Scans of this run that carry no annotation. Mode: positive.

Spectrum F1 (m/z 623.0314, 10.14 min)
(331.9537,11)
(393.9680,20)
(413.9758,17)
(415.9713,12)
(455.9859,20)
(475.9926,21)
(477.9877,29)
(540.0043,100)
(558.0183,30)
(623.0323,94)

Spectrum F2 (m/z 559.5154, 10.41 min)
(184.0749,1)
(255.2101,1)
(380.1402,1)
(557.3275,1)
(559.5171,100)

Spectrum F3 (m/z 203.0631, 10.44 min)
(107.0679,7)
(156.1712,8)
(161.0880,7)
(162.0627,7)
(163.0277,11)
(163.1002,8)
(164.0354,10)
(170.0835,24)
(188.0374,26)
(203.0609,100)

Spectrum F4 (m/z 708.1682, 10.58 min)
(168.0552,11)
(229.0542,11)
(287.0005,19)
(300.0551,13)
(357.0697,13)
(361.0160,11)
(362.0291,18)
(509.2247,11)
(706.3391,12)
(708.1716,100)

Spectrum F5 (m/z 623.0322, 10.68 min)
(289.9436,11)
(393.9693,18)
(413.9788,19)
(415.9732,18)
(455.9860,20)
(475.9908,23)
(477.9894,40)
(540.0030,100)
(558.0177,34)
(623.0308,96)

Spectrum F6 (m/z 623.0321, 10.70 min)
(331.9530,14)
(393.9703,23)
(413.9763,13)
(415.9724,17)
(455.9875,24)
(475.9958,21)
(477.9905,51)
(540.0070,97)
(558.0166,34)
(623.0294,100)

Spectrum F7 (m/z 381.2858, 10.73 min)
(126.0889,12)
(180.1061,14)
(206.1154,18)
(234.1086,26)
(263.1325,12)
(279.1667,14)
(291.1696,38)
(336.2275,40)
(337.2268,12)
(381.2857,100)

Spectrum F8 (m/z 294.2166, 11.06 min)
(125.0684,18)
(131.0066,10)
(134.0951,8)
(165.0659,8)
(216.0082,9)
(221.1622,26)
(247.1417,20)
(249.1596,100)
(250.1596,10)
(294.2166,33)

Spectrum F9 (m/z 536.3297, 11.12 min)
(253.0412,49)
(281.2939,12)
(282.2783,100)
(283.2836,15)
(299.3069,11)
(309.1050,28)
(310.1088,9)
(365.1662,30)
(366.1703,13)
(499.2737,18)

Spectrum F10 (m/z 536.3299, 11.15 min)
(253.0414,22)
(281.2932,14)
(282.2777,100)
(283.2798,19)
(299.3038,14)
(309.1021,29)
(310.1107,8)
(365.1671,27)
(366.1754,13)
(499.2731,20)

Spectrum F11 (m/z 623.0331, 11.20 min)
(351.9592,21)
(393.9676,29)
(413.9684,16)
(415.9683,16)
(455.9821,22)
(475.9949,21)
(477.9964,38)
(540.0081,93)
(558.0112,37)
(623.0333,100)

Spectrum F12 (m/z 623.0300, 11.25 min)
(331.9529,13)
(393.9723,26)
(415.9719,22)
(455.9826,32)
(457.9808,13)
(475.9919,31)
(477.9907,50)
(540.0057,100)
(558.0214,22)
(623.0385,88)

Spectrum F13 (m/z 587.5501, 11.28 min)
(162.0392,6)
(175.0007,6)
(189.0151,5)
(191.0219,6)
(192.0784,7)
(257.0897,5)
(296.0786,6)
(340.1679,5)
(544.2741,5)
(587.5475,100)

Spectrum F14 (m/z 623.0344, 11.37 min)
(331.9512,13)
(393.9649,22)
(415.9764,17)
(455.9861,32)
(475.9868,18)
(477.9820,57)
(540.0045,100)
(541.0087,19)
(558.0161,39)
(623.0288,74)

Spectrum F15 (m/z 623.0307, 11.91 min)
(168.0019,17)
(274.9242,15)
(289.9397,24)
(393.9860,19)
(415.9696,20)
(475.9878,30)
(477.9906,47)
(540.0051,100)
(540.9974,15)
(623.0315,67)

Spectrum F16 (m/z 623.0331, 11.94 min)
(331.9540,23)
(393.9691,25)
(415.9729,25)
(457.9760,21)
(475.9942,20)
(477.9916,41)
(540.0032,100)
(540.9870,17)
(558.0153,49)
(623.0358,85)

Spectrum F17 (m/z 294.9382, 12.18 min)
(131.0080,18)
(158.9680,13)
(193.1301,16)
(221.1613,40)
(239.1436,15)
(248.1469,15)
(249.1594,100)
(250.1617,15)
(293.1302,13)
(293.2031,16)

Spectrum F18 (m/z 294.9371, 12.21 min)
(131.0045,10)
(179.0793,8)
(193.1250,7)
(216.0112,8)
(221.1607,25)
(248.1436,7)
(249.1229,7)
(249.1601,100)
(250.1651,8)
(251.0308,12)

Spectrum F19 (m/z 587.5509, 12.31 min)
(172.0324,5)
(175.0368,11)
(203.0025,5)
(263.0459,10)
(273.1034,5)
(337.0611,5)
(373.0389,5)
(419.0910,5)
(456.1807,5)
(587.5469,100)

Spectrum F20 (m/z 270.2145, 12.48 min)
(112.0779,6)
(140.1066,16)
(141.0869,8)
(167.1163,15)
(168.0979,30)
(169.0843,7)
(207.1466,18)
(224.1276,6)
(225.1552,100)
(226.1425,41)

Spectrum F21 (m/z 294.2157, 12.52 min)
(125.0678,20)
(134.0949,11)
(137.0725,11)
(162.0870,8)
(193.1362,12)
(221.1630,32)
(247.1433,21)
(249.1579,100)
(292.1981,11)
(294.2168,47)

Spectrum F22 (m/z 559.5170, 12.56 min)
(148.9577,6)
(160.0174,6)
(175.0349,18)
(273.0577,6)
(319.0602,6)
(360.1874,6)
(363.1917,6)
(370.1302,7)
(557.2633,6)
(559.5201,100)

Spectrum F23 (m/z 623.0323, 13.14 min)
(393.9697,22)
(413.9738,14)
(415.9724,16)
(455.9877,19)
(475.9924,28)
(477.9886,38)
(540.0063,100)
(541.0102,13)
(558.0194,29)
(623.0319,98)

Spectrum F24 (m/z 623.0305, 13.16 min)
(331.9525,11)
(393.9700,21)
(415.9716,11)
(455.9851,16)
(475.9925,24)
(477.9890,38)
(540.0063,93)
(541.0062,9)
(558.0148,28)
(623.0336,100)

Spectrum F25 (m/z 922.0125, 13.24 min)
(186.0754,11)
(274.0937,22)
(350.1784,6)
(602.1151,5)
(622.0281,7)
(635.7832,5)
(795.7656,5)
(809.1080,6)
(860.4739,5)
(922.0148,100)

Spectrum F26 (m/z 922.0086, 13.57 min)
(158.9605,5)
(204.0901,9)
(229.1541,10)
(274.0937,5)
(292.1067,8)
(301.1563,5)
(314.1773,6)
(622.0346,9)
(677.6044,5)
(922.0119,100)

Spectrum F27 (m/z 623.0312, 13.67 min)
(393.9701,21)
(413.9752,14)
(415.9731,14)
(455.9863,17)
(475.9929,20)
(477.9879,37)
(540.0051,100)
(541.0093,12)
(558.0160,32)
(623.0318,89)

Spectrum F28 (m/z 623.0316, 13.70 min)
(331.9526,13)
(393.9707,23)
(413.9763,13)
(415.9703,14)
(455.9862,20)
(475.9930,22)
(477.9886,37)
(540.0058,100)
(558.0170,36)
(623.0325,89)

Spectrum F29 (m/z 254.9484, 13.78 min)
(172.9267,25)
(184.9245,12)
(188.9249,22)
(194.9255,8)
(197.1239,10)
(202.9414,100)
(203.9084,10)
(204.9436,9)
(204.9801,10)
(206.9328,25)

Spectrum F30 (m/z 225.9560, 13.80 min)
(112.9986,100)
(114.0904,7)
(118.9435,9)
(154.1593,10)
(154.9381,7)
(163.9445,9)
(177.9530,7)
(181.9532,13)
(202.9404,7)
(203.9168,6)

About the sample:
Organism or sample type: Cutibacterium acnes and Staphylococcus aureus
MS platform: maXis
Preparation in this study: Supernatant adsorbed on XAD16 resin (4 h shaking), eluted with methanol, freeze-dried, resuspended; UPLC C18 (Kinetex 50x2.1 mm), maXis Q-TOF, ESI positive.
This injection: medium: BHI liquid medium; setting: anaerobic culture; treatment: coculture; material: culture supernatant XAD16 extract; method: C18 reversed phase, ESI positive, maXis Q-TOF; strain: KPA171202 and JE2
Project: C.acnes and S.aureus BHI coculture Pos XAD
